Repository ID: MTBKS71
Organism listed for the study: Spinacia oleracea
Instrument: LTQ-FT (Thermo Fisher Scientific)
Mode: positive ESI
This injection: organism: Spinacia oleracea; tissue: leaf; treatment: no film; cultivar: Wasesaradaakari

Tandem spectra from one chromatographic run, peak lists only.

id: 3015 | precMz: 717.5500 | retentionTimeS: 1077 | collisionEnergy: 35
m/z	intensity
615.8207	17.1
631.0018	17.2
665.8175	66.1
667.9065	18.7
673.3353	34.9
679.0815	15.8
683.9517	15.8
684.8784	100.0
690.5714	31.3
691.5266	26.7
695.4614	43.2
698.8546	17.4
702.8353	15.8
703.6286	20.7
END

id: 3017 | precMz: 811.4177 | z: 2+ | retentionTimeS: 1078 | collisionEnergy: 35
m/z	intensity
665.8406	15.6
666.4974	12.4
680.0328	65.4
680.9534	15.2
722.7067	16.1
736.5721	100.0
737.4247	16.6
788.0722	17.1
793.5158	11.6
1065.3694	9.2
1164.4751	19.1
1165.4438	18.5
1221.4834	12.1
1222.5479	8.0
END

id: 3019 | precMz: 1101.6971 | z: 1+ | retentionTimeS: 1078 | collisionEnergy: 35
m/z	intensity
339.2827	6.8
391.3012	4.5
485.2219	14.8
486.2638	8.0
504.1993	5.0
514.3016	5.1
607.3155	9.7
632.1616	4.1
647.3157	23.3
665.2023	100.0
891.3372	5.1
892.3796	4.5
1043.3491	20.1
1083.4827	19.5
END

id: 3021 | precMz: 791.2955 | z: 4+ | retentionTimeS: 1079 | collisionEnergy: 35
m/z	intensity
764.0253	21.2
768.1915	11.6
771.2398	18.6
775.3962	100.0
942.1552	12.9
951.1828	27.6
951.8806	17.1
957.7527	12.2
963.4205	27.5
964.0408	18.9
979.2471	11.5
994.0252	12.6
1000.2122	34.2
1010.6538	20.7
END

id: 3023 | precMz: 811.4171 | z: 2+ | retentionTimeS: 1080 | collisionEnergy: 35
m/z	intensity
665.7833	12.7
666.5391	14.2
680.0337	65.1
680.9444	10.4
722.6537	19.8
736.5574	100.0
737.4225	13.2
788.3260	10.7
1065.3656	7.6
1066.5076	7.7
1164.5159	19.2
1165.5647	15.0
1221.4973	10.4
1222.4919	7.1
END

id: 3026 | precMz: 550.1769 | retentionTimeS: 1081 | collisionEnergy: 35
m/z	intensity
381.2296	22.1
434.3222	22.8
436.9437	27.2
452.5508	58.1
456.3021	44.4
500.1166	21.5
506.7609	45.3
511.7897	44.1
514.0480	48.1
515.3911	41.3
516.3192	21.4
525.5978	24.9
531.8337	68.5
532.8460	100.0
END

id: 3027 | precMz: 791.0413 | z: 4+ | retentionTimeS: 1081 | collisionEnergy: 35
m/z	intensity
770.6732	19.7
772.8330	19.3
774.9985	26.1
775.5991	100.0
951.4351	36.3
952.2097	20.8
958.3386	13.3
963.4283	34.1
983.6163	13.8
1000.2333	38.9
1005.6551	16.3
1006.5911	18.4
1010.5956	26.1
1011.4943	14.6
END

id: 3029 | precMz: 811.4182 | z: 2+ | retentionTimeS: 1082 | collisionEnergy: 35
m/z	intensity
666.0886	19.0
680.0397	65.2
681.0087	10.0
722.6298	17.7
736.5379	100.0
737.3712	19.8
788.0286	16.7
793.5816	6.2
1065.4041	8.3
1066.4211	6.0
1164.4766	18.6
1165.4661	12.1
1221.4673	11.2
1222.4912	9.2
END

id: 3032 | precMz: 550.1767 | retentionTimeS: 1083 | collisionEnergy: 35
m/z	intensity
329.2661	28.3
355.2528	31.7
373.8771	85.4
416.8141	100.0
417.9193	28.3
463.0406	64.7
484.7039	26.9
491.3534	38.2
510.8109	45.7
513.1879	30.7
518.2803	30.4
530.5295	27.7
534.9483	44.1
535.8431	31.5
END

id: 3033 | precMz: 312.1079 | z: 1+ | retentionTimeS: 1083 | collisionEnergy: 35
m/z	intensity
150.0712	100.0
174.1600	2.1
192.0596	4.2
216.1618	3.3
246.1217	5.2
258.0399	2.5
269.9031	2.3
276.1685	4.6
283.9554	5.9
294.0718	4.9
END

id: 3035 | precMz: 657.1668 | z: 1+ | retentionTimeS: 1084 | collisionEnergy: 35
m/z	intensity
318.0772	3.5
333.0517	100.0
494.9185	38.9
END

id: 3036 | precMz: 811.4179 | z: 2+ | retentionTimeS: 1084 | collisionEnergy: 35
m/z	intensity
666.0972	23.1
679.7192	31.2
680.4422	46.5
722.6739	17.7
736.5677	100.0
737.4280	17.3
787.7630	7.8
788.5193	9.7
1065.3962	7.8
1066.4575	8.1
1164.5082	19.1
1165.4757	15.5
1221.5134	8.8
1222.4841	8.8
END

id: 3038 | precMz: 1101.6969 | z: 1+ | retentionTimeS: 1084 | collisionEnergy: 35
m/z	intensity
339.1025	5.9
485.2522	16.0
486.2081	11.0
504.2203	5.1
607.2113	10.5
632.2181	3.9
647.3251	27.4
665.2369	100.0
891.3723	4.4
892.3658	6.0
970.4233	5.0
988.3423	4.7
1043.3809	17.3
1083.5620	27.5
END

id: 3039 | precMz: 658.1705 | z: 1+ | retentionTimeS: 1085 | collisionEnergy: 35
m/z	intensity
318.0380	4.6
319.0942	4.4
333.1004	94.8
334.0840	100.0
495.1546	18.9
496.0740	52.2
END

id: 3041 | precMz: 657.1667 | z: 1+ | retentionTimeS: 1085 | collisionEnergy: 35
m/z	intensity
318.1078	3.3
333.0770	100.0
494.9623	34.9
END

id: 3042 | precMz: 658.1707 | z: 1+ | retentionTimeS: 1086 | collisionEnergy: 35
m/z	intensity
318.0620	3.9
319.0894	4.4
333.0374	82.8
334.0801	100.0
494.9068	16.3
495.9894	51.4
END

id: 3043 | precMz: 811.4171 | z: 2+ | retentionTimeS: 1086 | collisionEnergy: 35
m/z	intensity
666.0687	19.1
680.0773	73.0
681.0197	12.9
722.6447	17.3
736.5613	100.0
737.4666	18.2
788.0999	15.9
793.1458	8.8
1065.3723	10.8
1066.4474	7.5
1164.4742	22.6
1165.4727	15.8
1221.4407	8.4
1222.4741	7.0
END

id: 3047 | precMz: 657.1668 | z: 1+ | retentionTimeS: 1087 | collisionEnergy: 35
m/z	intensity
318.0285	3.9
333.0510	100.0
494.9044	36.7
END

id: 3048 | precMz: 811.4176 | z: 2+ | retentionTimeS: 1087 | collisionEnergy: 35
m/z	intensity
666.0987	35.5
679.7427	36.2
680.4811	76.2
722.7056	27.1
736.3502	62.9
736.9797	100.0
788.0714	24.5
793.0976	9.0
1065.3257	9.4
1066.3689	8.8
1164.4971	31.0
1165.5120	21.6
1221.5039	13.2
1222.4789	12.7
END

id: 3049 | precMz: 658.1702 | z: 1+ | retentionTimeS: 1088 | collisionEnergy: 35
m/z	intensity
318.1415	3.2
319.0502	3.1
333.0860	94.1
334.0381	100.0
495.0567	19.7
496.0729	50.5
END

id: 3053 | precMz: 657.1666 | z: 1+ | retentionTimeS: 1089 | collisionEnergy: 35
m/z	intensity
318.1693	2.5
333.0397	100.0
494.9210	39.4
END

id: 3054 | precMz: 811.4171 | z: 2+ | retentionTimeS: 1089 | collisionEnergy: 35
m/z	intensity
666.0496	20.1
680.0305	60.6
680.8912	12.1
722.3484	11.6
723.0245	9.1
736.5541	100.0
737.4130	14.6
788.0413	15.5
793.1471	9.0
1065.4225	8.1
1164.5049	21.2
1165.4332	14.2
1221.4604	10.2
1222.5082	9.8
END

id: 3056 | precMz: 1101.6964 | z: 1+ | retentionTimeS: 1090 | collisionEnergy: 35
m/z	intensity
339.1740	6.2
485.3012	13.9
486.3390	7.1
504.3470	5.5
607.1818	13.7
619.3583	4.2
632.4688	4.1
647.2716	31.0
665.2502	100.0
891.3093	5.1
892.3777	7.1
970.4452	4.4
1043.3687	22.6
1083.5662	23.9
END

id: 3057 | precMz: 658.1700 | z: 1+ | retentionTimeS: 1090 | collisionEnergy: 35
m/z	intensity
318.2732	4.7
319.0256	5.0
333.0757	81.4
334.0340	100.0
441.1917	4.7
481.3021	6.1
482.2337	4.8
495.0685	20.2
496.0214	48.1
613.3188	2.6
618.1213	4.0
618.9829	3.0
629.0186	2.9
640.0903	4.6
END

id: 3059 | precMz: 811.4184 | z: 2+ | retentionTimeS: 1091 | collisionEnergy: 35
m/z	intensity
666.0948	21.6
680.0598	63.2
680.8921	12.1
722.3325	8.5
723.0135	11.6
727.8078	7.5
736.6051	100.0
737.4499	16.4
788.1072	13.0
1065.3594	7.1
1164.5050	17.9
1165.4788	13.1
1221.4497	9.6
1222.4789	7.4
END

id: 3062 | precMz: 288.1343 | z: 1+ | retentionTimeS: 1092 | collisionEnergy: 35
m/z	intensity
95.1143	44.1
112.1214	100.0
138.1076	41.5
145.1431	2.2
177.0547	92.1
270.1770	47.4
END

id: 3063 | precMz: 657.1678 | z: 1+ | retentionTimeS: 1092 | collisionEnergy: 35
m/z	intensity
333.0895	100.0
481.1932	12.2
494.4947	4.6
495.1225	37.4
613.3643	2.2
621.4559	2.2
END

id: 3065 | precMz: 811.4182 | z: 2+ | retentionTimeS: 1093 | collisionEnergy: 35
m/z	intensity
666.0920	23.8
666.9838	6.2
680.0593	67.2
680.9993	12.6
722.6595	19.5
736.5881	100.0
737.4294	17.4
788.1049	15.0
793.0798	8.3
1065.4302	10.7
1164.4961	18.5
1165.4348	14.6
1221.4331	9.4
1222.4722	9.6
END

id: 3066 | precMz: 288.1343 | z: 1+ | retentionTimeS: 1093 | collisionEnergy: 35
m/z	intensity
95.0979	50.5
112.1443	100.0
138.1800	44.0
177.0660	95.8
270.1078	48.4
END

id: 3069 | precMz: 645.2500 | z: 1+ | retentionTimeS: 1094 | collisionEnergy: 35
m/z	intensity
303.3130	72.5
332.2014	39.1
444.4777	40.9
465.2363	86.6
515.7275	67.9
526.4798	59.7
530.5355	100.0
531.1861	67.3
556.3411	39.8
567.6417	67.7
570.2551	56.6
581.7405	44.3
608.9201	48.8
626.7750	77.4
END

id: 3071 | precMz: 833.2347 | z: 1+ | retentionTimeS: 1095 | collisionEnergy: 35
m/z	intensity
332.1594	11.3
347.0796	100.0
508.8914	33.0
670.8084	17.2
END

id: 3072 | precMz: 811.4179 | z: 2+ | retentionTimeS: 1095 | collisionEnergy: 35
m/z	intensity
666.0928	29.3
680.0655	100.0
680.9052	12.4
722.3979	16.6
723.0270	12.8
736.3144	79.9
736.9706	76.5
788.0329	25.0
793.4968	10.4
1065.4014	14.1
1164.4448	29.5
1165.4497	21.3
1221.4792	15.2
1222.4691	10.9
END

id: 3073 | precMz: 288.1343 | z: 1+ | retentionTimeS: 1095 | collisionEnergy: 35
m/z	intensity
112.1129	91.7
145.0952	2.6
177.1088	100.0
270.1232	45.4
END

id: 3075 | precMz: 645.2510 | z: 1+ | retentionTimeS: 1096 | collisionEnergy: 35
m/z	intensity
345.1371	40.2
482.3674	35.6
531.0654	100.0
541.3893	37.4
548.8820	36.2
559.4028	35.1
578.4897	53.2
587.5800	58.2
605.7489	59.5
606.8343	56.5
612.3264	40.0
626.6439	79.7
627.4080	43.2
630.0700	37.9
END

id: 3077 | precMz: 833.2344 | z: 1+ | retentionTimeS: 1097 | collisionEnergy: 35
m/z	intensity
332.1653	13.5
347.0803	100.0
509.0467	37.7
670.8699	17.4
END

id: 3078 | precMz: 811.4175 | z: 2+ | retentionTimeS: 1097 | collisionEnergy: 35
m/z	intensity
666.1021	19.5
679.7815	31.7
680.5156	44.6
722.5735	16.9
736.5722	100.0
737.4268	16.5
787.8289	8.1
788.4983	9.9
793.5748	9.9
1065.3282	8.9
1164.4688	17.5
1165.5171	15.3
1221.5095	9.7
1222.5436	9.2
END

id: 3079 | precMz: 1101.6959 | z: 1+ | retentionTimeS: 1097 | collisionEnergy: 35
m/z	intensity
339.1121	9.4
391.3253	3.7
485.3125	19.4
486.3066	10.3
504.2487	5.8
607.3091	10.7
647.3364	23.2
665.2627	100.0
891.3035	4.2
892.2520	5.2
970.4578	4.1
988.4043	4.8
1043.3186	18.6
1083.5935	23.1
END

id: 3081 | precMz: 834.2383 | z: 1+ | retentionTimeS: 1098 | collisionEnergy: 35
m/z	intensity
332.1077	11.3
333.0582	12.0
347.0268	100.0
348.1290	59.7
508.9760	29.8
509.9642	29.3
671.1343	9.5
672.0028	15.6
696.0748	5.5
745.7006	4.1
751.9750	4.4
794.4085	5.0
802.5005	4.9
809.9893	5.7
END

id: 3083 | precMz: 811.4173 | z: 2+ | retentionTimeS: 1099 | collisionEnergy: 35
m/z	intensity
666.0657	22.0
679.7596	35.2
680.4977	44.6
722.6009	15.9
727.7672	8.1
736.5981	100.0
737.4490	18.0
787.7591	7.4
788.5264	10.9
793.1088	7.9
1164.5223	17.6
1165.5242	12.5
1221.4810	11.2
1222.4950	10.1
END

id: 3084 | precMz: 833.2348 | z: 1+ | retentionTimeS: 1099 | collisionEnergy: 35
m/z	intensity
289.1163	2.1
332.1471	12.4
347.0974	100.0
509.0170	42.0
670.8839	19.9
END

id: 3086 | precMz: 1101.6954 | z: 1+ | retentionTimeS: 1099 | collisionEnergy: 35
m/z	intensity
339.1650	6.8
391.3056	4.4
485.1895	14.9
486.1809	9.1
504.2282	6.8
536.3055	3.9
607.3624	14.8
647.2516	26.5
665.2144	100.0
745.3412	4.1
891.6517	4.8
892.3743	6.2
1043.2915	17.8
1083.6060	20.3
END

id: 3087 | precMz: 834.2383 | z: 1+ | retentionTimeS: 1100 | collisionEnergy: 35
m/z	intensity
332.9632	13.2
347.0689	100.0
348.2031	93.7
509.0813	19.6
509.9486	48.7
670.7816	7.4
671.9028	28.5
682.0495	14.0
696.1292	25.2
752.3844	22.5
764.6660	6.9
802.6579	26.6
810.2139	19.0
811.4232	9.2
END

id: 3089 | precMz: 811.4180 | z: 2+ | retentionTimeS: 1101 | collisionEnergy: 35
m/z	intensity
666.1199	22.6
680.0482	71.0
680.9676	10.6
722.7228	17.6
736.5901	100.0
737.4377	15.3
788.1043	16.5
793.1393	6.5
1065.4219	9.5
1066.4034	6.3
1164.4136	18.9
1165.4349	15.8
1221.4819	9.5
1222.5175	8.7
END

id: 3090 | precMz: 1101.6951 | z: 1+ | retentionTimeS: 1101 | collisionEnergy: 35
m/z	intensity
339.1662	6.3
391.3159	3.6
485.2307	15.1
486.2937	6.3
598.2891	5.1
607.4070	10.0
632.3790	4.7
647.2646	19.8
665.2161	100.0
859.3444	2.9
892.3469	3.9
988.4025	3.2
1043.4210	16.4
1083.6776	22.7
END

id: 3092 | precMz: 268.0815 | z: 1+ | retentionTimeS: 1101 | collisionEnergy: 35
m/z	intensity
222.1195	100.0
249.9147	64.4
END

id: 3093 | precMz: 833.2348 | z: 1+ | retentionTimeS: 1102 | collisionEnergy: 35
m/z	intensity
330.8097	3.1
332.2651	14.7
347.1521	100.0
508.9596	33.3
527.0914	2.2
597.0346	3.1
670.8869	10.0
702.3201	3.9
703.0167	5.1
720.8456	7.9
802.5063	2.6
809.3622	9.8
812.3126	4.4
816.4446	3.9
END

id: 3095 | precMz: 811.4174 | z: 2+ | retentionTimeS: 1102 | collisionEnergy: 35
m/z	intensity
666.0771	24.9
680.0674	74.2
680.9620	11.2
722.3301	8.2
723.0396	12.2
736.5588	100.0
737.3632	18.6
788.1010	18.4
793.6699	9.9
1065.3674	9.9
1164.4485	24.0
1165.4786	15.1
1221.5172	11.6
1222.5088	8.0
END

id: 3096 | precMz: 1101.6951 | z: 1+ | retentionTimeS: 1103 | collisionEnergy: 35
m/z	intensity
339.1823	6.3
485.2760	16.7
486.3151	7.8
504.2880	4.0
607.2999	12.8
632.3790	3.6
647.2793	28.3
664.7224	5.1
665.3492	100.0
891.3564	4.0
892.3062	5.4
970.3123	3.7
1043.3455	16.4
1083.6040	20.0
END

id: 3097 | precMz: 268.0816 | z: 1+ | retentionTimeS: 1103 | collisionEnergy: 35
m/z	intensity
222.0574	100.0
249.9048	70.7
END

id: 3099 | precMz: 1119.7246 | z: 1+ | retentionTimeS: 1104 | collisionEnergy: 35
m/z	intensity
359.0706	100.0
492.1996	43.1
615.0039	82.1
642.0531	31.4
661.0456	47.6
704.2012	83.3
776.2924	16.8
796.7546	92.1
871.1738	50.8
1006.6763	93.7
1101.5968	29.2
END

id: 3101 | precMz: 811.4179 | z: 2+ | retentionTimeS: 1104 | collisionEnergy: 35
m/z	intensity
665.8262	9.2
666.4830	14.2
680.0377	65.0
680.8949	16.0
722.3294	8.4
723.0476	16.7
736.6264	100.0
737.4481	18.6
788.4961	11.2
793.5200	10.1
1164.5088	19.8
1165.4723	16.7
1221.4998	9.3
1222.4882	8.2
END

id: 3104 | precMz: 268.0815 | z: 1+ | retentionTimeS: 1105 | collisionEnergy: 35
m/z	intensity
222.0482	100.0
249.9772	66.2
END

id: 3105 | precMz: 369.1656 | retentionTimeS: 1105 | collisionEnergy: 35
m/z	intensity
164.1393	12.5
182.0672	100.0
319.1055	7.4
325.1296	3.9
327.1218	3.1
336.7632	50.9
350.9711	9.4
END

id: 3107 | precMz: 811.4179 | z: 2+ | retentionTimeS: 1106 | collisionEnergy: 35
m/z	intensity
665.9948	20.1
666.8798	7.8
680.0833	82.2
680.9799	17.4
722.6207	16.0
736.5703	100.0
737.3706	23.8
787.9763	16.9
1065.3424	8.8
1066.4464	8.2
1164.5583	18.0
1165.5732	15.2
1221.5962	10.3
1222.4984	6.8
END

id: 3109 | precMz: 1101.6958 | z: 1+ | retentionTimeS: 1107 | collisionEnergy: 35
m/z	intensity
339.0953	8.2
391.2842	4.3
485.2339	16.4
486.3080	9.1
504.1671	4.0
514.1853	3.7
607.2108	10.2
632.3368	5.0
647.3345	31.2
665.2651	100.0
891.3986	6.6
892.3140	5.6
1043.2400	22.7
1083.6677	22.9
END

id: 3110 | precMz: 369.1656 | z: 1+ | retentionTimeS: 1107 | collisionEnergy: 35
m/z	intensity
164.1563	15.2
182.1446	100.0
229.2738	2.8
263.3152	3.8
318.9489	9.9
324.0807	3.2
325.1459	14.3
327.2604	26.1
328.2137	5.6
331.7510	2.6
336.2125	6.8
336.9047	31.0
349.9832	4.2
351.0910	23.5
END

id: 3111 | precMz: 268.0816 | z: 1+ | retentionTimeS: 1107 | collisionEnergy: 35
m/z	intensity
136.1705	2.1
222.0547	100.0
239.9745	3.3
249.8866	71.7
END

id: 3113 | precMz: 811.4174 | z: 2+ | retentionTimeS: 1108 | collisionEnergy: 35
m/z	intensity
665.8033	10.6
666.5142	14.2
680.0562	63.3
680.8879	13.9
722.6223	18.9
736.6151	100.0
737.5307	17.7
788.1142	15.0
1065.3438	8.8
1066.5029	6.1
1164.4595	16.5
1165.5397	15.4
1221.5127	10.5
1222.5288	10.0
END

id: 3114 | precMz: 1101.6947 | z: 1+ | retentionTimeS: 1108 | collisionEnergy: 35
m/z	intensity
339.2719	6.3
485.2869	18.2
486.3354	9.3
514.3055	4.4
535.9644	3.9
598.2445	4.7
607.1649	11.1
632.2163	3.6
647.2243	28.5
664.7058	8.4
665.3309	100.0
892.3529	6.8
1043.3656	24.1
1083.4255	24.1
END

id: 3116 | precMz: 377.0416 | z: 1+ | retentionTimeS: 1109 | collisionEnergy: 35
m/z	intensity
307.9937	43.9
308.9742	100.0
END

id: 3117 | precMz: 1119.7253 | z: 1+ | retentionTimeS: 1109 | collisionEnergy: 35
m/z	intensity
623.1527	35.0
706.3446	9.8
969.3948	27.1
1037.2261	19.4
1076.7975	100.0
1091.0438	50.6
END

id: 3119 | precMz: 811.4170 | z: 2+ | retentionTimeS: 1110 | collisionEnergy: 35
m/z	intensity
666.1143	23.3
680.0786	64.7
680.9712	11.8
722.6434	17.7
736.5821	100.0
737.4328	16.9
787.7421	7.7
788.5007	11.0
793.1041	8.8
1065.4082	8.9
1164.4430	16.3
1165.4414	15.6
1221.5710	10.0
1222.5938	9.8
END

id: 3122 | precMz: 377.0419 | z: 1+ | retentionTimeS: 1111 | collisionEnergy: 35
m/z	intensity
307.9548	40.7
308.9533	100.0
END

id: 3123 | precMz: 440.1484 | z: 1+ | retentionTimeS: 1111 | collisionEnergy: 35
m/z	intensity
422.1110	100.0
423.0738	10.1
END

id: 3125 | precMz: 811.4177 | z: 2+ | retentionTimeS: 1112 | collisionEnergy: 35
m/z	intensity
666.0410	24.3
679.7608	36.5
680.4802	39.4
722.6484	16.4
736.5524	100.0
737.4078	24.1
787.8759	10.2
788.6226	8.8
793.1065	8.5
1065.4144	10.9
1164.4854	19.9
1165.4707	12.7
1221.5203	10.3
1222.5371	7.9
END

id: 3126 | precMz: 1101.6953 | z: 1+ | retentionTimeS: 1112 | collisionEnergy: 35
m/z	intensity
339.1750	5.8
356.9377	4.8
391.2614	4.1
485.2221	15.7
486.3804	9.8
504.1749	8.1
598.4691	4.2
607.2888	10.8
647.3271	26.7
665.2098	100.0
892.2249	6.1
970.4556	6.2
1043.3981	24.0
1083.5692	25.0
END

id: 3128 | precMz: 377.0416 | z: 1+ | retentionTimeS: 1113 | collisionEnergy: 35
m/z	intensity
308.0152	76.1
308.9933	100.0
END

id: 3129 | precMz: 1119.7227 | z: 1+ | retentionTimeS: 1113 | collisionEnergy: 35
m/z	intensity
389.2020	41.8
453.9671	12.5
655.2765	36.1
968.6580	6.9
1040.8749	30.6
1078.8960	19.8
1091.6146	100.0
1092.4741	38.8
END

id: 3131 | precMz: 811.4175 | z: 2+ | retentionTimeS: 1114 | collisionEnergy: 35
m/z	intensity
665.7358	18.2
666.4583	24.0
680.0656	93.2
680.9052	21.5
722.5875	24.1
736.2438	58.3
736.9551	100.0
788.1530	26.4
793.0889	8.8
1065.3772	12.1
1164.5452	23.5
1165.5286	23.9
1221.4847	10.7
1222.5198	13.2
END

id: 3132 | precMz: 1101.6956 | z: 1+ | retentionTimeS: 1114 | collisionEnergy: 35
m/z	intensity
339.1851	6.1
485.3189	16.7
486.1824	11.5
504.1728	4.1
607.2540	11.2
632.2233	3.9
647.2418	28.1
665.2155	100.0
873.5808	3.5
891.4690	7.8
892.2474	4.8
988.2828	4.2
1043.3975	21.9
1083.5847	26.7
END

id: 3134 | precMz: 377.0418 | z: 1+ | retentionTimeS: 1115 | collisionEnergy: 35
m/z	intensity
307.9761	53.6
308.9525	100.0
END

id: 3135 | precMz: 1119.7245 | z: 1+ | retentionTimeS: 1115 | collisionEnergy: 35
m/z	intensity
430.3728	18.2
625.3223	12.7
708.1760	25.7
740.9731	22.0
841.2485	8.8
989.4961	36.4
1004.6565	79.1
1069.9720	29.3
1090.0741	100.0
1101.0212	87.1
END

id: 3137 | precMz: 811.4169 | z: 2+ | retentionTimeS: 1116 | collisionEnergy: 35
m/z	intensity
666.0301	34.0
679.7330	48.3
680.3544	50.7
681.0137	11.3
722.6163	20.9
736.2507	70.3
736.9494	100.0
788.0862	26.5
793.1033	8.5
1065.4102	13.4
1164.4919	31.9
1165.4299	18.6
1221.4725	17.8
1222.5425	11.6
END

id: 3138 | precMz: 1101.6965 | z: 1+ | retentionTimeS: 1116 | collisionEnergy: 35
m/z	intensity
485.4121	14.8
486.3438	6.0
504.2343	6.5
514.2560	5.4
607.3530	12.0
632.3569	5.0
647.2933	25.9
665.2113	100.0
834.3982	4.7
892.4131	7.4
970.3198	3.6
988.4290	4.4
1043.4570	19.3
1083.5438	23.7
END

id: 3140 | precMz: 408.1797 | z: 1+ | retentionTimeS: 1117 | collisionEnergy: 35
m/z	intensity
144.1069	2.1
162.0825	22.3
262.1176	55.4
279.0494	100.0
333.1112	17.3
390.1561	3.8
END

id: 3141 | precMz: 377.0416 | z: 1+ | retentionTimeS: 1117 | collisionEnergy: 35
m/z	intensity
307.9466	48.0
308.9552	100.0
END

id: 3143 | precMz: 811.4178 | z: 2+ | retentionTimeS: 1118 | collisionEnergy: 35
m/z	intensity
666.0643	21.3
680.0611	66.4
680.9506	10.8
722.5730	17.1
736.5692	100.0
737.4265	18.6
788.0797	14.2
792.9388	7.1
1065.4059	10.1
1066.3914	7.2
1164.4850	16.2
1165.4796	16.2
1221.5076	8.9
1222.5035	7.8
END

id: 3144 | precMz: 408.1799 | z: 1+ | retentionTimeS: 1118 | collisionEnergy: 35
m/z	intensity
162.1397	24.6
262.0075	58.3
279.1022	100.0
333.1073	15.8
390.0935	3.3
END

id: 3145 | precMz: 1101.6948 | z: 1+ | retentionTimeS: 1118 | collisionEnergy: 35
m/z	intensity
339.3159	6.5
372.2234	3.8
485.3250	17.1
486.2125	9.3
504.2141	4.9
607.2126	8.9
632.3425	4.4
647.3191	23.2
665.2371	100.0
891.4373	5.0
892.3380	6.7
970.4100	4.0
1043.3827	16.1
1083.5906	23.8
END

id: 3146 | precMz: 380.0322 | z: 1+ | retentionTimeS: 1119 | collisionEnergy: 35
m/z	intensity
310.0193	9.7
311.1401	41.8
312.0042	100.0
END

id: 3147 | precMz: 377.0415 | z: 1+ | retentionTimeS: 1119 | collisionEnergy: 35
m/z	intensity
308.0104	54.2
308.9794	100.0
END

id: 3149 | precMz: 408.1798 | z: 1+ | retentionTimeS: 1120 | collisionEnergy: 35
m/z	intensity
162.0598	20.1
262.0641	55.6
279.0507	100.0
333.1222	14.7
390.1978	2.4
END

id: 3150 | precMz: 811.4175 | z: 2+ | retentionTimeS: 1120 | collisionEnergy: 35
m/z	intensity
665.7752	13.3
666.5150	18.6
680.0702	87.1
680.9726	18.2
722.6036	18.7
736.2679	50.0
736.9398	100.0
788.1433	21.1
793.1698	10.7
1065.4427	8.9
1164.4700	26.4
1165.4351	21.3
1221.4338	12.6
1222.4467	12.3
END

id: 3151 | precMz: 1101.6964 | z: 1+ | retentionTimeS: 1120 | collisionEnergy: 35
m/z	intensity
339.2021	7.1
485.2838	15.0
486.2675	13.6
504.1396	4.2
607.2819	12.2
632.2946	5.3
647.3597	33.0
665.2380	100.0
891.3243	4.6
892.4740	7.2
988.5284	4.7
1043.3464	18.6
1083.0302	4.2
1083.6447	25.9
END

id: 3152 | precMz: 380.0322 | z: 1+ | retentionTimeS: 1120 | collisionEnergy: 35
m/z	intensity
310.1198	10.7
311.1936	37.5
312.0138	100.0
END

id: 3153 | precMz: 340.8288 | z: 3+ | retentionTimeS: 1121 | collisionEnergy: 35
m/z	intensity
315.6503	2.0
325.5565	20.7
331.6927	5.2
396.7792	4.0
402.7195	3.0
438.1423	4.2
438.8318	2.9
447.1854	3.0
452.3898	9.8
461.3825	100.0
475.1898	6.2
475.8113	2.7
END

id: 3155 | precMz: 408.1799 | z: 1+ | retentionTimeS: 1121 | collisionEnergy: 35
m/z	intensity
162.0572	20.9
262.0649	59.4
279.0681	100.0
333.1407	15.4
390.0790	2.9
END

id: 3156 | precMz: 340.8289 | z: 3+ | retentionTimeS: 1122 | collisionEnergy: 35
m/z	intensity
325.6378	20.3
331.6302	6.1
396.9336	3.7
402.7122	3.0
438.4543	8.4
447.2470	3.8
452.1192	6.3
452.7919	3.8
461.3651	100.0
475.1706	5.2
475.8437	2.8
END

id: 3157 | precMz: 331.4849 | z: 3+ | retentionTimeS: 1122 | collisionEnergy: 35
m/z	intensity
306.4053	12.8
315.5764	12.3
316.1805	37.7
322.3257	17.3
396.8206	12.0
402.7591	2.9
424.2211	7.7
424.8772	3.0
437.3870	3.3
438.3583	11.8
447.3275	27.4
452.0244	2.4
461.3661	100.0
475.3474	25.5
END

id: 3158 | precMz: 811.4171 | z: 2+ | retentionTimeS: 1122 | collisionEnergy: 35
m/z	intensity
666.0839	28.2
679.7219	35.8
680.4547	42.8
722.5444	21.1
736.5556	100.0
737.5014	18.3
788.0873	18.5
793.1029	8.6
1065.4081	8.3
1066.4215	6.1
1164.5172	20.3
1165.5214	13.9
1221.5088	10.5
1222.5823	9.2
END

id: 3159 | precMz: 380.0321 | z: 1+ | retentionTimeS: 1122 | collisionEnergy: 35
m/z	intensity
309.9819	8.1
311.0530	33.9
311.9900	100.0
END
